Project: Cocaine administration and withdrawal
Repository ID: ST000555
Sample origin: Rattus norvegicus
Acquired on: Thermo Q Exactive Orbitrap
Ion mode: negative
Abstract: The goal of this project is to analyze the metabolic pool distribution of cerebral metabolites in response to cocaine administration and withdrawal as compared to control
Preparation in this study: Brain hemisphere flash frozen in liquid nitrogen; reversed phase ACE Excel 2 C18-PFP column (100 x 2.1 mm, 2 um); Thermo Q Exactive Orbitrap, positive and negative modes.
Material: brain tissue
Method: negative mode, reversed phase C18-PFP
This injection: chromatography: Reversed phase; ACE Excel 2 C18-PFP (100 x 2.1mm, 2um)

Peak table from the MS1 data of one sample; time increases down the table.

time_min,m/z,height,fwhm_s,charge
5.77,871.1,1.6e4,3,-
5.77,851.4,1.6e4,4,-
5.77,730.7,1.5e4,5,-
5.77,113.0,1.3e4,25,-
5.77,656.9,1.1e4,2,-
5.77,882.1,1.1e4,4,-
5.77,926.9,1.1e4,4,-
5.77,952.5,1.1e4,3,-
5.77,846.7,9.4e3,8,-
5.77,934.1,8.7e3,6,-
5.77,770.2,7.8e3,3,-
5.77,151.0,7.8e3,11,-
5.77,843.6,7.7e3,3,-
5.77,708.4,7.5e3,8,-
5.77,158.1,7.3e3,3,-
5.78,819.2,1.9e4,5,-
5.78,501.3,1.3e4,7,-
5.78,637.5,1.1e4,2,-
5.78,906.4,9.6e3,11,-
5.78,991.6,9.5e3,2,-
5.78,842.0,8.8e3,8,-
5.78,827.6,8.3e3,4,-
5.78,562.5,8.3e3,2,-
5.78,822.4,7.2e3,3,-
5.78,704.6,6.7e3,5,-
5.78,466.4,6.4e3,4,-
5.78,324.4,6.1e3,3,-
5.78,740.6,6.0e3,8,-
5.78,242.4,5.9e3,3,-
5.78,997.4,5.6e3,4,-
5.78,467.5,5.6e3,4,-
5.78,657.7,2.5e4,7,-
5.78,807.2,1.7e4,8,-
5.78,645.0,1.6e4,4,-
5.78,535.6,1.5e4,7,-
5.78,973.1,1.2e4,4,-
5.78,323.4,1.2e4,3,-
5.78,918.9,1.1e4,3,-
5.78,977.6,9.4e3,5,-
5.78,770.6,7.3e3,7,1
5.78,433.2,7.0e3,2,-
5.78,954.7,6.8e3,3,-
5.78,784.6,6.4e3,8,-
5.78,800.6,5.9e3,5,-
5.79,315.2,3.8e4,2,-
5.79,633.0,3.0e4,6,-
5.79,634.0,2.1e4,8,-
5.79,663.6,1.9e4,2,1
5.79,419.7,1.4e4,3,-
5.79,679.2,1.3e4,9,-
5.79,492.4,1.2e4,3,-
5.79,239.2,1.2e4,3,-
5.79,491.4,1.1e4,2,-
5.79,932.2,1.1e4,7,-
5.79,383.4,1.0e4,13,-
5.79,421.2,9.6e3,3,-
5.79,769.7,7.0e3,6,-
5.79,707.6,6.4e3,4,-
5.79,993.2,6.2e3,5,-
5.80,858.8,1.9e4,4,-
5.80,316.3,1.8e4,2,-
5.80,916.1,1.6e4,5,-
5.80,878.5,1.4e4,6,-
5.80,852.8,1.2e4,4,-
5.80,948.4,8.9e3,3,-
5.80,406.2,8.8e3,5,-
5.80,624.6,7.4e3,5,-
5.80,356.1,6.5e3,3,-
5.80,440.7,6.4e3,4,-
5.80,821.4,6.2e3,2,-
5.80,999.4,6.0e3,11,-
5.80,998.4,5.7e3,2,-
5.80,860.6,3.5e4,9,-
5.80,980.9,2.7e4,3,1
5.80,917.3,2.0e4,2,1
5.80,870.3,1.4e4,3,-
5.80,943.3,1.4e4,5,-
5.80,951.5,1.3e4,3,-
5.80,710.1,1.2e4,3,-
5.80,250.6,1.1e4,2,-
5.80,935.7,1.1e4,5,-
5.80,354.8,1.0e4,2,-
5.80,792.5,8.4e3,4,-
5.80,688.5,8.4e3,9,-
5.80,963.8,8.2e3,3,-
5.81,965.6,1.6e4,2,-
5.81,819.6,1.5e4,5,-
5.81,683.7,1.4e4,4,-
5.81,858.4,1.1e4,5,-
5.81,636.4,1.0e4,4,-
5.81,953.2,8.5e3,4,-
5.81,799.9,8.1e3,3,-
5.81,228.5,7.7e3,5,-
5.81,922.3,7.0e3,4,-
5.81,671.0,6.5e3,6,-
5.81,822.2,6.3e3,4,-
5.81,781.8,6.1e3,4,-
5.82,929.4,1.6e4,5,-
5.82,919.4,1.5e4,6,1
5.82,923.9,1.3e4,10,-
5.82,731.8,1.2e4,6,-
5.82,979.6,1.2e4,3,-
5.82,954.1,1.2e4,4,-
5.82,926.1,9.6e3,3,-
5.82,677.7,5.9e3,8,-
5.82,995.7,5.8e3,4,-
5.83,882.5,2.1e4,4,-
5.83,918.0,1.6e4,4,-
5.83,851.7,1.5e4,3,-
5.83,986.0,1.1e4,3,1
5.83,893.1,9.2e3,5,-
5.83,750.9,8.3e3,3,-
5.83,908.4,8.2e3,7,1
5.83,499.1,8.2e3,7,-
5.83,702.6,8.1e3,13,-
5.83,879.5,7.4e3,7,-
5.83,631.2,7.2e3,6,-
5.83,361.4,6.0e3,3,-
5.83,997.8,6.0e3,6,-
5.83,915.3,1.8e4,9,-
5.83,881.3,1.4e4,7,-
5.83,854.6,1.1e4,4,-
5.83,379.4,1.1e4,4,-
5.83,801.8,1.1e4,2,-
5.83,712.7,9.7e3,4,-
5.83,865.4,7.1e3,5,-
5.83,716.5,6.4e3,5,-
5.83,765.8,5.7e3,2,1
5.83,487.3,5.6e3,3,-
5.83,135.0,5.6e3,14,-
5.84,291.2,3.3e4,2,1
5.84,370.9,2.5e4,3,-
5.84,857.6,2.2e4,8,-
5.84,820.2,2.2e4,7,-
5.84,846.4,1.9e4,5,-
5.84,314.2,1.8e4,4,-
5.84,775.6,1.4e4,5,-
5.84,273.1,1.4e4,3,-
5.84,912.0,1.4e4,7,-
5.84,382.6,1.4e4,3,-
5.84,227.2,1.3e4,7,-
5.84,637.2,1.3e4,4,-
5.84,917.1,1.2e4,2,-
5.84,792.8,1.2e4,1,-
5.84,982.0,1.2e4,8,-
5.84,652.5,1.1e4,10,-
5.84,448.5,9.7e3,7,-
5.84,443.4,9.5e3,6,-
5.84,812.7,8.9e3,2,-
5.84,534.6,8.3e3,3,-
5.84,950.8,8.3e3,5,-
5.84,606.0,8.1e3,4,-
5.84,989.6,7.5e3,3,-
5.84,372.3,7.5e3,5,-
5.84,772.5,7.3e3,3,-
5.84,411.5,6.3e3,3,-
5.84,824.9,6.0e3,4,-
5.85,789.5,2.9e4,12,-
5.85,959.2,2.1e4,9,-
5.85,556.2,1.8e4,4,-
5.85,708.4,1.2e4,3,-
5.85,143.1,1.2e4,4,-
5.85,976.3,1.1e4,5,-
5.85,570.7,1.0e4,3,-
5.85,720.6,9.7e3,14,-
5.85,507.6,9.7e3,3,-
5.85,966.5,8.5e3,4,-
5.85,733.6,7.4e3,2,-
5.85,710.7,5.8e3,5,-
5.85,576.6,5.6e3,6,-
5.86,892.3,2.1e4,4,-
5.86,938.3,1.6e4,14,-
5.86,690.7,1.1e4,9,-
5.86,956.1,1.1e4,11,-
5.86,550.7,1.0e4,5,-
5.86,968.4,8.8e3,10,-
5.86,798.1,7.5e3,5,-
5.86,782.6,7.0e3,8,-
5.86,867.7,6.9e3,4,-
5.86,975.4,6.9e3,7,-
5.86,667.6,6.4e3,4,-
5.86,783.9,6.3e3,5,-
5.86,958.8,2.3e4,5,-
5.86,811.7,1.2e4,4,-
5.86,946.0,1.1e4,11,-
5.86,167.0,1.1e4,10,-
5.86,995.4,9.7e3,7,-
5.86,341.3,9.6e3,3,-
5.86,911.4,8.7e3,5,-
5.86,474.3,8.2e3,5,-
5.86,974.1,7.4e3,3,-
5.86,700.6,5.6e3,9,-
5.87,903.2,1.6e4,7,-
5.87,864.5,1.4e4,6,-
5.87,351.3,1.3e4,8,-
5.87,900.4,1.2e4,13,-
5.87,939.7,1.2e4,2,-
5.87,952.9,1.1e4,4,-
5.87,949.2,1.1e4,4,-
5.87,607.8,1.1e4,11,-
